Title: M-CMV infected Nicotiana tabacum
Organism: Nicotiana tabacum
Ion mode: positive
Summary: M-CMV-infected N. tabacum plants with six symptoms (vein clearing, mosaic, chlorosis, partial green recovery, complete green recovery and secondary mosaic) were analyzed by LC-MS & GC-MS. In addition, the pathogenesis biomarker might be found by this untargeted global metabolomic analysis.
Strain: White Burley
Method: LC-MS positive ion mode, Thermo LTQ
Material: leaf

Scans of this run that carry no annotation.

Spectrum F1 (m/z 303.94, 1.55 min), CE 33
m/z (Th) | Height
:--- | :---
111.04 | 3
135.03 | 2
199.06 | 26
214.15 | 3
215.25 | 3
260.17 | 1
268.18 | 1
269.27 | 2
285.21 | 4
286.33 | 31
287.05 | 100

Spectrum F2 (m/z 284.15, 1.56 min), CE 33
m/z (Th) | Height
:--- | :---
151.98 | 100

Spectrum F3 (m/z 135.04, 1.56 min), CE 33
m/z (Th) | Height
:--- | :---
89.02 | 100
134.99 | 6

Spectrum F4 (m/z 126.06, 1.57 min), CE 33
m/z (Th) | Height
:--- | :---
107.04 | 1
108.91 | 100
125.89 | 11

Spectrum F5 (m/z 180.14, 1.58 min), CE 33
m/z (Th) | Height
:--- | :---
132.05 | 10
132.91 | 47
134.00 | 52
135.11 | 11
145.10 | 3
147.04 | 2
148.04 | 5
151.11 | 3
152.11 | 2
161.00 | 7
162.41 | 31
163.09 | 100
164.13 | 1
180.10 | 2

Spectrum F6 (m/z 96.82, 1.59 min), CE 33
m/z (Th) | Height
:--- | :---
95.93 | 50
96.93 | 100

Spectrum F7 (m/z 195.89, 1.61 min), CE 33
m/z (Th) | Height
:--- | :---
133.07 | 1
133.95 | 1
135.20 | 1
149.11 | 1
161.07 | 1
163.05 | 21
163.83 | 100
167.04 | 1
177.10 | 9
178.05 | 7
178.99 | 7
181.89 | 4
185.88 | 4
186.80 | 1

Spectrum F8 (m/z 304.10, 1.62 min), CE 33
m/z (Th) | Height
:--- | :---
109.99 | 2
111.08 | 3
198.50 | 2
199.12 | 24
217.18 | 4
257.16 | 2
285.32 | 33
286.40 | 37
287.03 | 100
294.41 | 1

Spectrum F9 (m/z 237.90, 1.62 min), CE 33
m/z (Th) | Height
:--- | :---
71.98 | 29
83.87 | 3
129.00 | 5
130.05 | 5
146.99 | 14
185.02 | 47
186.17 | 6
213.11 | 100
214.16 | 10
219.58 | 2
220.42 | 2
221.15 | 3
226.16 | 7
228.66 | 6

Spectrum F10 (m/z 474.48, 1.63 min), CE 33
m/z (Th) | Height
:--- | :---
147.18 | 10
209.12 | 6
213.07 | 8
226.21 | 28
227.19 | 5
244.25 | 18
245.17 | 12
262.16 | 100
263.29 | 10
328.27 | 14
375.37 | 15
376.45 | 3
439.42 | 5
456.45 | 9

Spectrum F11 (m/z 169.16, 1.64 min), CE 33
m/z (Th) | Height
:--- | :---
101.89 | 1
123.01 | 25
141.05 | 2
151.28 | 6
152.00 | 100

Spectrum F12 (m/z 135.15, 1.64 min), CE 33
m/z (Th) | Height
:--- | :---
88.95 | 100
106.96 | 2
116.93 | 1
135.13 | 11

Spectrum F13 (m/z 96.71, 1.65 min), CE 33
m/z (Th) | Height
:--- | :---
95.90 | 39
96.99 | 100

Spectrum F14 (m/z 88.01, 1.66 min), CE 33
m/z (Th) | Height
:--- | :---
70.91 | 1
87.96 | 100

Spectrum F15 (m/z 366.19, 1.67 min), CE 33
m/z (Th) | Height
:--- | :---
148.98 | 2
204.25 | 1
204.93 | 5
279.12 | 100
347.27 | 1

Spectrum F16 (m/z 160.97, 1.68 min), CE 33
m/z (Th) | Height
:--- | :---
85.95 | 3
86.86 | 5
87.98 | 53
105.86 | 6
106.93 | 26
118.05 | 3
128.99 | 4
130.01 | 5
132.00 | 8
141.88 | 5
142.95 | 12
144.01 | 100
145.95 | 3
161.11 | 9

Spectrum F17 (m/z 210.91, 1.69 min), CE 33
m/z (Th) | Height
:--- | :---
87.91 | 2
174.82 | 8
177.94 | 12
182.07 | 1
192.96 | 100
194.00 | 6

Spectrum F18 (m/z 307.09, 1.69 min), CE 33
m/z (Th) | Height
:--- | :---
129.96 | 3
219.98 | 100

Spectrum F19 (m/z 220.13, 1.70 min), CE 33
m/z (Th) | Height
:--- | :---
87.91 | 6
111.96 | 4
130.06 | 100
159.95 | 2
162.11 | 3
183.96 | 1
201.41 | 2
202.03 | 4
203.04 | 2

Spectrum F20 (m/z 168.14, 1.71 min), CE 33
m/z (Th) | Height
:--- | :---
122.08 | 1
134.91 | 1
150.16 | 3
150.99 | 100

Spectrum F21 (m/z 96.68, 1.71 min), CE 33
m/z (Th) | Height
:--- | :---
95.97 | 47
96.91 | 100

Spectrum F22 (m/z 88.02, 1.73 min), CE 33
m/z (Th) | Height
:--- | :---
70.99 | 1
88.08 | 100

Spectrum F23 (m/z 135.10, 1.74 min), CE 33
m/z (Th) | Height
:--- | :---
88.91 | 100
106.97 | 2
116.89 | 3
134.95 | 13

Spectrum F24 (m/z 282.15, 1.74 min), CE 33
m/z (Th) | Height
:--- | :---
84.94 | 8
135.89 | 21
144.88 | 2
151.07 | 2
163.03 | 9
179.93 | 3
206.13 | 2
206.97 | 4
210.97 | 4
228.98 | 100
246.80 | 40
263.33 | 2
264.14 | 5
265.02 | 4

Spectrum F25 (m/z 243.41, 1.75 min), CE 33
m/z (Th) | Height
:--- | :---
101.91 | 3
122.93 | 5
164.71 | 2
173.10 | 9
186.17 | 1
193.25 | 100
194.24 | 4
197.14 | 1
211.04 | 1
215.28 | 19
224.17 | 2
225.16 | 10
226.15 | 2

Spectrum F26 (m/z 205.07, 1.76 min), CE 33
m/z (Th) | Height
:--- | :---
108.97 | 1
149.00 | 12
159.00 | 1
168.97 | 10
170.02 | 30
171.96 | 1
174.14 | 2
186.08 | 51
187.03 | 100
188.08 | 5

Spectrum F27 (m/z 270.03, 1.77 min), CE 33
m/z (Th) | Height
:--- | :---
251.28 | 2
252.90 | 100

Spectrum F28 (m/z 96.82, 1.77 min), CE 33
m/z (Th) | Height
:--- | :---
95.93 | 47
96.88 | 100

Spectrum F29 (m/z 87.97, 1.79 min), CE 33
m/z (Th) | Height
:--- | :---
86.93 | 4
87.92 | 100

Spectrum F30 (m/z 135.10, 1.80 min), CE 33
m/z (Th) | Height
:--- | :---
87.83 | 1
88.87 | 100
106.96 | 2
117.05 | 1
135.03 | 15

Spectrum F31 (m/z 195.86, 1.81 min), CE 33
m/z (Th) | Height
:--- | :---
133.08 | 1
134.09 | 1
148.99 | 1
150.06 | 1
163.08 | 21
164.00 | 100
167.22 | 1
177.09 | 8
178.01 | 7
178.87 | 5
181.78 | 6

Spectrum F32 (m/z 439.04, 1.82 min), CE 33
m/z (Th) | Height
:--- | :---
174.10 | 11
220.02 | 100

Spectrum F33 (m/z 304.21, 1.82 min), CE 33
m/z (Th) | Height
:--- | :---
111.05 | 2
185.17 | 2
199.03 | 20
217.09 | 3
220.20 | 6
258.01 | 6
259.04 | 1
272.08 | 1
275.68 | 2
285.59 | 5
286.40 | 21
287.07 | 100

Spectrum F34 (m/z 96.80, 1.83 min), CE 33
m/z (Th) | Height
:--- | :---
95.98 | 48
97.02 | 100

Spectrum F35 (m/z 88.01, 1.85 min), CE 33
m/z (Th) | Height
:--- | :---
70.94 | 1
87.97 | 100

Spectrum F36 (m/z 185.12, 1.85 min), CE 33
m/z (Th) | Height
:--- | :---
109.97 | 3
133.95 | 100
138.06 | 1
139.13 | 2
149.12 | 2
156.91 | 1
165.91 | 4
166.91 | 11
168.08 | 6

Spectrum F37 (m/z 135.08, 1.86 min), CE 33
m/z (Th) | Height
:--- | :---
87.81 | 2
88.92 | 100
107.00 | 2
115.92 | 1
116.94 | 1
134.99 | 21

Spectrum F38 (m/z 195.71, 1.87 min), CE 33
m/z (Th) | Height
:--- | :---
88.92 | 2
132.95 | 2
150.12 | 1
151.12 | 2
161.17 | 1
163.15 | 28
163.92 | 100
167.05 | 1
177.08 | 10
177.99 | 10
178.97 | 12
181.12 | 1
181.79 | 6

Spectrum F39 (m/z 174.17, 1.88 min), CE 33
m/z (Th) | Height
:--- | :---
125.94 | 11
126.96 | 60
127.99 | 100
129.02 | 1
155.16 | 2
156.10 | 4
157.09 | 4

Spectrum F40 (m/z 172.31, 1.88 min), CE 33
m/z (Th) | Height
:--- | :---
124.03 | 4
124.98 | 27
125.99 | 86
127.05 | 100
154.04 | 3
154.90 | 4
155.93 | 4

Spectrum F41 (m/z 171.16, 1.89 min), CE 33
m/z (Th) | Height
:--- | :---
123.13 | 1
124.09 | 16
125.04 | 84
126.07 | 100
152.89 | 2
153.97 | 6
155.13 | 4

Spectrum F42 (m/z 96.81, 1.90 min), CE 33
m/z (Th) | Height
:--- | :---
67.90 | 1
96.92 | 100

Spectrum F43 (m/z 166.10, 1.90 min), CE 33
m/z (Th) | Height
:--- | :---
120.02 | 100
121.11 | 3
148.95 | 5

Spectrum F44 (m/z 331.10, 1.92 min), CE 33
m/z (Th) | Height
:--- | :---
120.08 | 9
166.10 | 100

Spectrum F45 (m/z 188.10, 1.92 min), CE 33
m/z (Th) | Height
:--- | :---
87.94 | 7
105.04 | 6
142.02 | 8
151.24 | 6
152.10 | 6
153.15 | 6
155.02 | 75
155.95 | 23
159.18 | 10
161.11 | 7
168.99 | 50
170.04 | 71
171.00 | 100
173.15 | 6

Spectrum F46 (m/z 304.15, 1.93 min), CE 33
m/z (Th) | Height
:--- | :---
110.95 | 2
199.04 | 22
257.13 | 1
271.13 | 1
285.07 | 2
286.35 | 27
286.96 | 100

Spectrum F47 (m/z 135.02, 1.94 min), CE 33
m/z (Th) | Height
:--- | :---
88.87 | 100
106.89 | 2
116.96 | 2
135.00 | 21

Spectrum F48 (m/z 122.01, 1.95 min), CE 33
m/z (Th) | Height
:--- | :---
104.99 | 100
121.92 | 31

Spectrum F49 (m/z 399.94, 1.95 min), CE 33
m/z (Th) | Height
:--- | :---
122.12 | 100
148.92 | 3
205.00 | 3
278.39 | 2
279.00 | 29

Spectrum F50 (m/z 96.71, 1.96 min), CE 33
m/z (Th) | Height
:--- | :---
67.94 | 2
68.88 | 1
96.93 | 100

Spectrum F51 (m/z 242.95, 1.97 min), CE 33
m/z (Th) | Height
:--- | :---
105.01 | 5
121.96 | 100
196.05 | 2
197.16 | 1
211.18 | 1
224.09 | 3
225.05 | 5

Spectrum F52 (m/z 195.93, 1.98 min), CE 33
m/z (Th) | Height
:--- | :---
88.93 | 1
121.94 | 7
133.13 | 2
150.04 | 2
151.11 | 1
161.08 | 1
162.86 | 9
163.82 | 100
177.17 | 5
178.06 | 5
179.01 | 5
181.15 | 1
181.93 | 4

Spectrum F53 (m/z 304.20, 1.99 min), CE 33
m/z (Th) | Height
:--- | :---
105.04 | 1
111.03 | 2
122.00 | 4
123.03 | 1
199.05 | 16
285.39 | 3
286.76 | 100
294.27 | 1

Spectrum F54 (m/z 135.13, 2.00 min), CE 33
m/z (Th) | Height
:--- | :---
87.92 | 2
88.86 | 100
106.97 | 2
116.99 | 1
135.03 | 20

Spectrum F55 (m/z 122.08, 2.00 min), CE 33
m/z (Th) | Height
:--- | :---
104.92 | 100
121.95 | 37

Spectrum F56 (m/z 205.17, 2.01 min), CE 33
m/z (Th) | Height
:--- | :---
122.06 | 3
131.97 | 3
133.13 | 6
135.04 | 2
149.04 | 10
158.14 | 4
159.08 | 1
169.10 | 9
169.98 | 30
174.07 | 3
185.35 | 3
186.02 | 44
187.10 | 100
188.01 | 6

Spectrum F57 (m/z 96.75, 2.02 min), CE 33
m/z (Th) | Height
:--- | :---
69.03 | 1
96.90 | 100

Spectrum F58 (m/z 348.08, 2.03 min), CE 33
m/z (Th) | Height
:--- | :---
125.02 | 2
169.06 | 100
179.65 | 1
180.25 | 8
313.18 | 7
329.20 | 26
330.73 | 35

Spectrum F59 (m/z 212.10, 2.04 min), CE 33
m/z (Th) | Height
:--- | :---
180.20 | 1
193.13 | 4
194.18 | 6
195.06 | 100

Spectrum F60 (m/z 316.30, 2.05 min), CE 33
m/z (Th) | Height
:--- | :---
158.87 | 4
176.18 | 13
177.08 | 1
184.25 | 3
216.07 | 100
217.14 | 9
260.19 | 5
